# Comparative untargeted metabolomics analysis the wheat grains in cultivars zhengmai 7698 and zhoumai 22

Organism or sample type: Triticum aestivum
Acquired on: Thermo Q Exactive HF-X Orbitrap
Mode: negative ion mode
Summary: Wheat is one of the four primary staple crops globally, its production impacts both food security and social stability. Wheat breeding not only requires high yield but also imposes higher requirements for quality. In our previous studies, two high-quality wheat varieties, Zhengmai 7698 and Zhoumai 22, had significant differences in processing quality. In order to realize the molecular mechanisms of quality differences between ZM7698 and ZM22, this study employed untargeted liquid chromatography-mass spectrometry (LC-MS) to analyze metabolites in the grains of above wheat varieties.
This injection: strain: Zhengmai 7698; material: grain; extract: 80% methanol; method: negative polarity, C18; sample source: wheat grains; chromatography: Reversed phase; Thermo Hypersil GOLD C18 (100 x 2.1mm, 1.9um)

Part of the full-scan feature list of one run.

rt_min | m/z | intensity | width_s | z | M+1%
5.42 | 539.141 | 3.0e6 | 4 | - | -
5.42 | 459.111 | 2.3e6 | 5 | - | -
5.42 | 295.083 | 2.2e6 | 8 | - | -
5.42 | 563.179 | 2.2e6 | 12 | - | -
5.42 | 359.114 | 2.2e6 | 6 | - | -
5.42 | 185.081 | 1.7e6 | 12 | - | -
5.42 | 521.168 | 1.6e6 | 4 | - | -
5.42 | 381.094 | 1.3e6 | 4 | - | -
5.42 | 579.173 | 1.0e6 | 9 | - | -
5.42 | 1225.383 | 1.0e6 | 4 | - | -
5.43 | 211.025 | 7.5e6 | 5 | - | -
5.43 | 389.125 | 6.4e6 | 5 | 1 | 25
5.43 | 403.103 | 2.3e6 | 5 | - | -
5.43 | 297.135 | 1.9e6 | 5 | - | -
5.43 | 639.250 | 1.4e6 | 3 | - | -
5.43 | 421.164 | 1.3e6 | 5 | - | -
5.43 | 531.245 | 1.2e6 | 8 | - | -
5.43 | 577.157 | 1.1e6 | 5 | - | -
5.43 | 327.124 | 1.0e6 | 2 | - | -
5.44 | 212.998 | 6.1e6 | 18 | - | -
5.44 | 607.168 | 3.8e6 | 10 | 1 | 32
5.44 | 429.099 | 3.4e6 | 6 | - | -
5.44 | 409.172 | 1.7e6 | 6 | - | -
5.44 | 221.045 | 1.3e6 | 5 | - | -
5.44 | 351.084 | 1.1e6 | 5 | - | -
5.44 | 491.156 | 1.1e6 | 4 | - | -
5.44 | 127.039 | 1.0e6 | 3 | - | -
5.45 | 691.190 | 3.9e6 | 5 | - | -
5.45 | 227.092 | 3.0e6 | 8 | - | -
5.45 | 385.187 | 2.7e6 | 6 | - | -
5.45 | 131.070 | 2.7e6 | 5 | - | -
5.45 | 615.209 | 2.0e6 | 6 | - | -
5.45 | 206.082 | 1.9e6 | 5 | - | -
5.45 | 115.039 | 1.9e6 | 5 | - | -
5.45 | 272.981 | 1.9e6 | 17 | - | -
5.45 | 799.232 | 1.7e6 | 4 | - | -
5.45 | 243.049 | 1.5e6 | 4 | - | -
5.45 | 561.219 | 1.1e6 | 8 | - | -
5.46 | 142.065 | 2.7e6 | 5 | - | -
5.46 | 265.031 | 2.3e6 | 6 | - | -
5.46 | 363.167 | 1.8e6 | 9 | - | -
5.46 | 570.174 | 1.7e6 | 5 | - | -
5.46 | 437.143 | 1.6e6 | 4 | - | -
5.46 | 250.072 | 1.4e6 | 4 | - | -
5.46 | 721.237 | 1.4e6 | 5 | - | -
5.46 | 371.135 | 1.3e6 | 3 | - | -
5.46 | 311.077 | 1.1e6 | 3 | - | -
5.46 | 709.176 | 1.0e6 | 2 | - | -
5.46 | 509.130 | 1.0e6 | 4 | - | -
5.46 | 315.107 | 1.0e6 | 7 | - | -
5.46 | 609.240 | 1.0e6 | 3 | - | -
5.47 | 483.149 | 6.9e6 | 5 | 1 | 25
5.47 | 427.198 | 4.9e6 | 7 | 1 | 29
5.47 | 159.066 | 4.5e6 | 6 | - | -
5.47 | 595.204 | 2.8e6 | 8 | 1 | 28
5.47 | 481.139 | 2.7e6 | 4 | - | -
5.47 | 467.177 | 2.6e6 | 7 | - | -
5.47 | 385.093 | 2.4e6 | 4 | - | -
5.47 | 590.210 | 2.2e6 | 5 | - | -
5.47 | 473.204 | 2.2e6 | 10 | - | -
5.47 | 769.222 | 2.0e6 | 4 | - | -
5.47 | 579.209 | 2.0e6 | 4 | - | -
5.47 | 395.096 | 1.5e6 | 3 | - | -
5.47 | 502.095 | 1.5e6 | 4 | - | -
5.47 | 611.257 | 1.4e6 | 4 | - | -
5.48 | 334.151 | 5.4e6 | 4 | - | -
5.48 | 142.992 | 4.9e6 | 37 | - | -
5.48 | 461.110 | 3.9e6 | 5 | 1 | 26
5.48 | 511.240 | 2.5e6 | 10 | - | -
5.48 | 621.220 | 2.2e6 | 4 | - | -
5.48 | 349.127 | 2.0e6 | 4 | - | -
5.48 | 377.099 | 1.4e6 | 4 | - | -
5.48 | 537.161 | 1.3e6 | 6 | - | -
5.48 | 405.139 | 1.2e6 | 4 | - | -
5.48 | 292.990 | 1.2e6 | 13 | - | -
5.48 | 643.205 | 1.2e6 | 3 | - | -
5.48 | 753.227 | 1.1e6 | 11 | - | -
5.49 | 223.019 | 3.1e6 | 38 | - | -
5.49 | 180.991 | 2.6e6 | 26 | - | -
5.49 | 465.198 | 1.7e6 | 12 | - | -
5.49 | 613.192 | 1.1e6 | 4 | - | -
5.50 | 249.062 | 4.5e6 | 5 | - | -
5.50 | 419.170 | 2.9e6 | 5 | - | -
5.50 | 479.123 | 2.9e6 | 5 | - | -
5.50 | 487.105 | 2.1e6 | 5 | - | -
5.50 | 171.006 | 2.1e6 | 64 | - | -
5.50 | 237.081 | 1.7e6 | 4 | - | -
5.50 | 693.205 | 1.7e6 | 5 | - | -
5.50 | 525.256 | 1.6e6 | 8 | - | -
5.50 | 507.073 | 1.2e6 | 4 | - | -
5.50 | 507.151 | 1.2e6 | 4 | - | -
5.50 | 335.135 | 1.2e6 | 8 | - | -
5.50 | 185.037 | 1.1e6 | 3 | - | -
5.51 | 241.010 | 7.9e6 | 24 | - | -
5.51 | 845.252 | 4.0e6 | 6 | 1 | 39
5.51 | 283.086 | 2.7e6 | 5 | - | -
5.51 | 333.110 | 1.5e6 | 4 | - | -
5.51 | 501.162 | 1.2e6 | 9 | - | -
5.51 | 297.101 | 1.2e6 | 3 | - | -
5.51 | 675.198 | 1.1e6 | 2 | - | -
5.51 | 331.083 | 1.1e6 | 5 | - | -
5.52 | 225.113 | 7.3e6 | 5 | - | -
5.52 | 181.050 | 5.3e6 | 5 | - | -
5.52 | 637.179 | 5.1e6 | 4 | 1 | 29
5.52 | 267.072 | 3.8e6 | 5 | - | -
5.52 | 479.214 | 3.2e6 | 8 | - | -
5.52 | 239.014 | 2.1e6 | 63 | - | -
5.52 | 241.119 | 1.7e6 | 4 | - | -
5.52 | 521.090 | 1.6e6 | 4 | - | -
5.52 | 293.101 | 1.4e6 | 3 | - | -
5.52 | 593.188 | 1.4e6 | 5 | - | -
5.52 | 1121.336 | 1.1e6 | 7 | - | -
5.53 | 437.167 | 4.6e6 | 5 | 1 | 21
5.53 | 161.081 | 3.8e6 | 5 | - | -
5.53 | 319.094 | 2.8e6 | 7 | - | -
5.53 | 343.119 | 1.6e6 | 4 | - | -
5.53 | 279.085 | 1.3e6 | 3 | - | -
5.53 | 343.083 | 1.2e6 | 3 | - | -
5.53 | 197.082 | 1.1e6 | 6 | - | -
5.53 | 166.026 | 1.1e6 | 3 | - | -
5.54 | 130.086 | 5.3e6 | 5 | - | -
5.54 | 223.097 | 5.3e6 | 5 | - | -
5.54 | 233.004 | 3.6e6 | 51 | - | -
5.54 | 433.151 | 3.5e6 | 6 | - | -
5.54 | 451.068 | 2.4e6 | 10 | - | -
5.54 | 381.192 | 1.9e6 | 5 | - | -
5.54 | 1213.362 | 1.7e6 | 5 | 1 | 72
5.54 | 577.157 | 1.7e6 | 5 | - | -
5.54 | 291.085 | 1.2e6 | 4 | - | -
5.54 | 305.124 | 1.2e6 | 3 | - | -
5.54 | 322.978 | 1.2e6 | 10 | - | -
5.54 | 116.049 | 1.2e6 | 4 | - | -
5.54 | 529.230 | 1.1e6 | 4 | - | -
5.54 | 501.198 | 1.1e6 | 4 | - | -
5.54 | 345.098 | 1.0e6 | 5 | - | -
5.54 | 167.107 | 1.0e6 | 4 | - | -
5.55 | 250.995 | 6.6e6 | 14 | - | -
5.55 | 245.093 | 6.2e6 | 5 | - | -
5.55 | 409.281 | 5.8e6 | 8 | 1 | 21
5.55 | 113.060 | 3.4e6 | 4 | - | -
5.55 | 207.008 | 1.7e6 | 25 | - | -
5.55 | 247.119 | 1.3e6 | 4 | - | -
5.55 | 179.107 | 1.1e6 | 3 | - | -
5.55 | 487.182 | 1.1e6 | 7 | - | -
5.56 | 237.041 | 6.8e6 | 7 | 1 | 13
5.56 | 227.129 | 4.6e6 | 7 | - | -
5.56 | 186.113 | 4.4e6 | 5 | - | -
5.56 | 443.193 | 4.3e6 | 8 | 1 | 27
5.56 | 246.098 | 4.1e6 | 5 | - | -
5.56 | 119.049 | 3.9e6 | 5 | - | -
5.56 | 225.008 | 3.7e6 | 6 | - | -
5.56 | 365.182 | 3.1e6 | 6 | - | -
5.56 | 481.230 | 2.7e6 | 8 | - | -
5.56 | 251.093 | 2.6e6 | 5 | - | -
5.56 | 195.007 | 2.6e6 | 31 | - | -
5.56 | 247.020 | 2.3e6 | 39 | - | -
5.56 | 319.085 | 1.4e6 | 6 | - | -
5.56 | 315.088 | 1.3e6 | 9 | - | -
5.56 | 387.203 | 1.2e6 | 8 | - | -
5.57 | 163.039 | 7.8e6 | 4 | - | -
5.57 | 387.109 | 4.7e6 | 5 | 1 | 26
5.57 | 174.998 | 3.6e6 | 18 | - | -
5.57 | 134.036 | 3.0e6 | 13 | - | -
5.57 | 178.027 | 3.0e6 | 4 | - | -
5.57 | 133.029 | 2.3e6 | 5 | - | -
5.57 | 234.983 | 2.0e6 | 9 | - | -
5.57 | 207.102 | 2.0e6 | 4 | - | -
5.57 | 206.082 | 1.9e6 | 5 | - | -
5.57 | 559.203 | 1.9e6 | 4 | - | -
5.57 | 745.236 | 1.9e6 | 6 | - | -
5.57 | 537.181 | 1.7e6 | 6 | - | -
5.57 | 213.113 | 1.7e6 | 15 | - | -
5.57 | 268.081 | 1.5e6 | 4 | - | -
5.58 | 221.045 | 7.1e6 | 5 | - | -
5.58 | 255.124 | 4.7e6 | 14 | - | -
5.58 | 409.076 | 2.4e6 | 5 | - | -
5.58 | 149.060 | 1.9e6 | 5 | - | -
5.58 | 151.112 | 1.9e6 | 6 | - | -
5.58 | 363.130 | 1.9e6 | 6 | - | -
5.58 | 175.076 | 1.6e6 | 4 | - | -
5.58 | 211.002 | 1.3e6 | 11 | - | -
5.58 | 280.083 | 1.3e6 | 4 | - | -
5.58 | 317.067 | 1.2e6 | 4 | - | -
5.58 | 428.156 | 1.2e6 | 4 | - | -
5.58 | 409.090 | 1.2e6 | 7 | - | -
5.58 | 291.145 | 1.1e6 | 2 | - | -
5.59 | 401.088 | 4.9e6 | 5 | 1 | 24
5.59 | 158.081 | 3.3e6 | 6 | - | -
5.59 | 529.207 | 3.1e6 | 4 | - | -
5.59 | 423.188 | 3.1e6 | 5 | - | -
5.59 | 389.084 | 2.7e6 | 5 | - | -
5.59 | 429.213 | 2.3e6 | 10 | - | -
5.59 | 447.130 | 2.2e6 | 5 | - | -
5.59 | 378.177 | 2.0e6 | 6 | - | -
5.59 | 491.120 | 1.6e6 | 4 | - | -
5.59 | 281.101 | 1.6e6 | 11 | - | -
5.59 | 354.102 | 1.6e6 | 4 | - | -
5.59 | 151.076 | 1.4e6 | 6 | - | -
5.59 | 173.097 | 1.4e6 | 3 | - | -
5.59 | 164.083 | 1.1e6 | 3 | - | -
5.59 | 469.076 | 1.0e6 | 2 | - | -
5.60 | 165.091 | 6.7e6 | 5 | - | -
5.60 | 357.098 | 6.5e6 | 7 | 1 | 21
5.60 | 385.094 | 4.8e6 | 5 | - | -
5.60 | 715.226 | 3.8e6 | 5 | 1 | 38
5.60 | 471.185 | 3.8e6 | 4 | - | -
5.60 | 181.014 | 2.4e6 | 5 | - | -
5.60 | 593.152 | 2.3e6 | 5 | - | -
5.60 | 125.060 | 2.2e6 | 4 | - | -
5.60 | 1155.395 | 1.5e6 | 4 | - | -
5.60 | 623.163 | 1.4e6 | 3 | - | -
5.60 | 159.006 | 1.2e6 | 41 | - | -
5.60 | 643.240 | 1.1e6 | 7 | - | -
5.60 | 427.247 | 1.0e6 | 4 | - | -
5.60 | 1273.383 | 1.0e6 | 3 | - | -
5.60 | 214.108 | 1.0e6 | 9 | - | -
5.61 | 553.324 | 7.6e6 | 6 | 1 | 30
5.61 | 959.284 | 7.1e6 | 5 | 1 | 53
5.61 | 257.005 | 5.1e6 | 53 | - | -
5.61 | 417.119 | 4.5e6 | 7 | 1 | 25
5.61 | 787.284 | 4.0e6 | 5 | 1 | 44
5.61 | 551.308 | 3.3e6 | 27 | - | -
5.61 | 405.250 | 3.0e6 | 15 | - | -
5.61 | 331.021 | 2.9e6 | 63 | - | -
5.61 | 271.021 | 2.9e6 | 41 | - | -
5.61 | 741.242 | 2.5e6 | 5 | - | -
5.61 | 591.173 | 2.4e6 | 4 | - | -
5.61 | 280.953 | 2.4e6 | 4 | - | -
5.61 | 685.217 | 2.0e6 | 5 | - | -
5.61 | 207.066 | 1.8e6 | 5 | - | -
5.61 | 771.252 | 1.7e6 | 4 | - | -
5.61 | 981.266 | 1.5e6 | 5 | - | -
5.61 | 657.220 | 1.4e6 | 4 | - | -
5.61 | 431.135 | 1.1e6 | 4 | - | -
5.61 | 493.230 | 1.0e6 | 7 | - | -
5.61 | 342.106 | 1.0e6 | 4 | - | -
5.62 | 469.170 | 4.1e6 | 5 | 1 | 23
5.62 | 403.140 | 3.0e6 | 4 | - | -
5.62 | 251.015 | 1.8e6 | 28 | - | -
5.62 | 335.172 | 1.7e6 | 4 | - | -
5.62 | 1327.392 | 1.6e6 | 4 | - | -
5.62 | 392.172 | 1.4e6 | 3 | - | -
5.62 | 269.140 | 1.3e6 | 11 | - | -
5.63 | 159.066 | 6.1e6 | 4 | - | -
5.63 | 283.119 | 2.8e6 | 7 | - | -
5.63 | 204.066 | 1.9e6 | 4 | - | -
5.63 | 383.114 | 1.6e6 | 4 | - | -
5.63 | 183.007 | 1.2e6 | 48 | - | -
5.63 | 273.135 | 1.2e6 | 4 | - | -
5.64 | 162.998 | 5.9e6 | 21 | - | -
5.64 | 169.007 | 3.3e6 | 23 | - | -
5.64 | 329.124 | 2.5e6 | 8 | - | -
5.64 | 215.092 | 2.4e6 | 5 | - | -
5.64 | 175.097 | 2.3e6 | 3 | - | -
5.64 | 302.985 | 2.0e6 | 4 | - | -
5.64 | 517.139 | 2.0e6 | 5 | - | -
5.64 | 627.209 | 1.4e6 | 3 | - | -
5.64 | 199.097 | 1.2e6 | 7 | - | -
5.65 | 441.117 | 4.4e6 | 4 | - | -
5.65 | 435.261 | 4.1e6 | 14 | - | -
5.65 | 407.266 | 2.1e6 | 28 | - | -
5.65 | 246.984 | 1.6e6 | 26 | - | -
5.65 | 345.038 | 1.2e6 | 28 | - | -
5.65 | 261.038 | 1.0e6 | 3 | - | -
5.66 | 147.044 | 6.7e6 | 4 | - | -
5.66 | 467.154 | 5.9e6 | 5 | 1 | 25
5.66 | 195.063 | 4.4e6 | 4 | - | -
5.66 | 236.979 | 4.0e6 | 14 | - | -
5.66 | 177.055 | 3.6e6 | 5 | - | -
5.66 | 371.135 | 3.2e6 | 5 | - | -
5.66 | 353.103 | 2.3e6 | 4 | - | -
5.66 | 175.112 | 2.1e6 | 5 | - | -
5.66 | 597.199 | 1.7e6 | 7 | - | -
5.66 | 329.140 | 1.7e6 | 3 | - | -
5.66 | 421.149 | 1.7e6 | 4 | - | -
5.66 | 162.032 | 1.6e6 | 5 | - | -
5.66 | 435.188 | 1.3e6 | 3 | - | -
5.66 | 153.055 | 1.2e6 | 4 | - | -
5.67 | 303.027 | 2.6e6 | 35 | - | -
5.67 | 343.082 | 2.0e6 | 6 | - | -
5.67 | 311.118 | 1.9e6 | 4 | - | -
5.67 | 319.140 | 1.8e6 | 4 | - | -
5.67 | 317.161 | 1.7e6 | 5 | - | -
5.67 | 441.177 | 1.6e6 | 8 | - | -
5.67 | 439.102 | 1.4e6 | 6 | - | -
5.67 | 251.097 | 1.3e6 | 4 | - | -
5.67 | 259.119 | 1.3e6 | 4 | - | -
5.67 | 552.312 | 1.0e6 | 9 | - | -
5.68 | 375.128 | 7.7e6 | 5 | 1 | 15
5.68 | 405.177 | 6.5e6 | 5 | 1 | 16
5.68 | 274.995 | 4.9e6 | 53 | - | -
5.68 | 188.997 | 4.8e6 | 35 | - | -
5.68 | 199.058 | 4.7e6 | 5 | - | -
5.68 | 327.124 | 4.4e6 | 4 | - | -
5.68 | 255.026 | 3.6e6 | 31 | - | -
5.68 | 433.209 | 3.5e6 | 22 | - | -
5.68 | 579.340 | 3.4e6 | 8 | - | -
5.68 | 371.114 | 3.1e6 | 6 | - | -
5.68 | 495.245 | 2.9e6 | 8 | - | -
5.68 | 341.109 | 1.8e6 | 4 | - | -
5.68 | 157.086 | 1.8e6 | 6 | - | -
5.68 | 271.062 | 1.5e6 | 3 | - | -
5.68 | 313.031 | 1.4e6 | 33 | - | -
5.68 | 181.086 | 1.4e6 | 6 | - | -
5.68 | 623.330 | 1.3e6 | 5 | - | -
5.68 | 697.366 | 1.3e6 | 14 | - | -
5.68 | 485.166 | 1.2e6 | 3 | - | -
5.68 | 155.012 | 1.1e6 | 20 | - | -
5.68 | 436.264 | 1.1e6 | 6 | - | -
5.69 | 265.072 | 4.9e6 | 5 | - | -
5.69 | 349.012 | 4.3e6 | 66 | - | -
5.69 | 175.040 | 2.5e6 | 5 | - | -
5.69 | 333.060 | 1.9e6 | 4 | - | -
5.69 | 215.013 | 1.8e6 | 48 | - | -
5.69 | 443.115 | 1.6e6 | 4 | - | -
5.69 | 160.040 | 1.4e6 | 2 | - | -
5.69 | 355.042 | 1.3e6 | 4 | - | -
5.69 | 595.183 | 1.2e6 | 3 | - | -
5.70 | 217.108 | 5.9e6 | 4 | - | -
5.70 | 549.293 | 3.1e6 | 19 | 1 | 31
5.70 | 165.055 | 2.6e6 | 6 | - | -
5.70 | 603.301 | 2.3e6 | 8 | - | -
5.70 | 198.982 | 2.2e6 | 57 | - | -
5.70 | 239.090 | 2.1e6 | 4 | - | -
5.70 | 287.054 | 2.0e6 | 5 | - | -
5.70 | 641.225 | 1.8e6 | 4 | - | -
5.70 | 427.159 | 1.8e6 | 4 | - | -
5.70 | 361.224 | 1.8e6 | 10 | - | -
5.70 | 695.351 | 1.5e6 | 13 | - | -
5.70 | 597.240 | 1.4e6 | 2 | - | -
5.70 | 306.077 | 1.3e6 | 6 | - | -
5.70 | 349.151 | 1.2e6 | 4 | - | -
5.70 | 319.213 | 1.2e6 | 8 | - | -
5.70 | 311.093 | 1.1e6 | 5 | - | -
5.70 | 499.183 | 1.1e6 | 2 | - | -
5.71 | 261.135 | 8.1e6 | 5 | 1 | 15
5.71 | 139.076 | 6.5e6 | 4 | - | -
5.71 | 137.096 | 4.0e6 | 5 | - | -
5.71 | 429.177 | 3.0e6 | 5 | - | -
5.71 | 433.133 | 2.9e6 | 5 | - | -
5.71 | 483.145 | 1.8e6 | 3 | - | -
5.71 | 251.054 | 1.6e6 | 3 | - | -
5.71 | 543.209 | 1.3e6 | 2 | - | -
5.71 | 457.243 | 1.0e6 | 3 | - | -
5.71 | 178.027 | 1.0e6 | 4 | - | -
5.72 | 154.992 | 6.5e6 | 34 | - | -
5.72 | 363.027 | 2.7e6 | 63 | - | -
5.72 | 475.219 | 2.7e6 | 5 | - | -
5.72 | 121.065 | 2.3e6 | 5 | - | -
5.72 | 273.035 | 2.3e6 | 5 | - | -
5.72 | 547.277 | 1.6e6 | 14 | - | -
5.72 | 451.182 | 1.0e6 | 3 | - | -
5.73 | 151.112 | 8.2e6 | 4 | - | -
5.73 | 144.045 | 5.8e6 | 4 | - | -
5.73 | 135.081 | 5.0e6 | 4 | - | -
5.73 | 299.150 | 1.8e6 | 5 | - | -
5.73 | 453.081 | 1.8e6 | 4 | - | -
5.73 | 331.078 | 1.2e6 | 2 | - | -
5.74 | 197.003 | 4.6e6 | 51 | - | -
5.74 | 193.087 | 4.5e6 | 4 | - | -
5.74 | 207.005 | 3.2e6 | 22 | - | -
5.74 | 128.996 | 2.7e6 | 58 | - | -
5.74 | 227.013 | 2.0e6 | 42 | - | -
5.74 | 261.075 | 1.5e6 | 2 | - | -
5.74 | 273.077 | 1.4e6 | 3 | - | -
5.74 | 280.953 | 1.3e6 | 3 | - | -
5.74 | 309.132 | 5.2e6 | 4 | - | -
5.74 | 359.208 | 4.1e6 | 12 | - | -
5.74 | 241.108 | 3.1e6 | 5 | - | -
5.74 | 226.007 | 1.6e6 | 5 | - | -
5.74 | 235.019 | 1.5e6 | 28 | - | -
5.74 | 251.129 | 1.3e6 | 4 | - | -
5.74 | 205.029 | 1.2e6 | 31 | - | -
5.74 | 260.005 | 1.0e6 | 4 | - | -
5.75 | 207.030 | 5.9e6 | 4 | - | -
5.75 | 223.061 | 5.6e6 | 5 | - | -
5.75 | 279.091 | 3.0e6 | 8 | - | -
5.75 | 415.198 | 2.2e6 | 8 | - | -
5.75 | 179.012 | 2.1e6 | 47 | - | -
5.75 | 203.129 | 2.0e6 | 5 | - | -
5.75 | 147.005 | 1.9e6 | 39 | - | -
5.75 | 271.155 | 1.8e6 | 14 | - | -
5.75 | 191.035 | 1.8e6 | 4 | - | -
5.75 | 191.013 | 1.7e6 | 51 | - | -
5.75 | 137.001 | 1.5e6 | 34 | - | -
5.76 | 305.023 | 6.6e6 | 30 | - | -
5.76 | 171.066 | 5.7e6 | 4 | - | -
5.76 | 202.993 | 4.7e6 | 46 | - | -
5.76 | 371.078 | 2.9e6 | 5 | - | -
5.76 | 248.999 | 2.7e6 | 38 | - | -
5.76 | 127.075 | 2.6e6 | 5 | - | -
5.76 | 437.203 | 2.4e6 | 5 | - | -
5.76 | 577.324 | 2.4e6 | 13 | - | -
5.76 | 173.002 | 2.3e6 | 49 | - | -
5.76 | 319.140 | 1.8e6 | 2 | - | -
5.76 | 231.124 | 1.6e6 | 4 | - | -
5.76 | 601.286 | 1.3e6 | 2 | - | -
5.76 | 241.144 | 1.3e6 | 2 | - | -
5.76 | 322.978 | 1.1e6 | 6 | - | -
5.76 | 269.140 | 1.0e6 | 4 | - | -
